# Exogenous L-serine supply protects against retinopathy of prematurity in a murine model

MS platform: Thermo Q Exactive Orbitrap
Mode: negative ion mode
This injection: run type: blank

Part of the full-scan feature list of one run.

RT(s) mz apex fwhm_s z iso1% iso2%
1636 76.9810 1.1e4 43 - - -
1636 84.7009 6.6e3 29 - - -
1639 274.8795 7.5e3 33 - - -
1639 161.0454 7.2e3 22 - - -
1640 216.0877 7.5e3 40 - - -
1642 221.9175 5.9e3 62 - - -
1644 136.9350 2.1e4 81 - - -
1646 157.0505 1.3e4 138 - - -
1646 84.7002 6.0e3 34 - - -
1647 336.8677 6.3e3 8 - - -
1648 94.9955 2.9e4 11 - - -
1650 172.9156 2.8e4 22 - - -
1650 120.0553 1.7e4 66 - - -
1650 189.0769 9.7e3 43 - - -
1650 177.0767 9.0e3 59 - - -
1650 372.8343 6.6e3 43 - - -
1651 76.9566 1.0e4 23 - - -
1652 154.9108 1.4e4 59 - - -
1652 172.0614 7.3e3 25 - - -
1652 173.9604 7.2e3 12 - - -
1654 216.9175 1.0e4 7 - - -
1654 161.0454 7.5e3 15 - - -
1654 188.0563 5.9e3 23 - - -
1655 162.0658 1.1e4 60 - - -
1655 90.0085 8.9e3 85 - - -
1657 119.0389 9.4e3 33 - - -
1658 172.9973 2.6e4 19 1 10 -
1658 131.0349 2.3e4 89 - - -
1658 154.9807 1.3e4 21 - - -
1658 149.0453 8.7e3 7 - - -
1658 78.3831 6.0e3 32 - - -
1659 160.0501 1.0e4 89 - - -
1659 88.4877 5.6e3 70 - - -
1661 344.8518 5.8e3 69 - - -
1662 132.0553 3.4e4 157 - - -
1662 124.0502 1.3e4 103 - - -
1664 149.0454 1.1e4 8 - - -
1664 202.0720 9.8e3 51 - - -
1664 133.0392 7.0e3 37 - - -
1664 179.0558 6.0e3 14 - - -
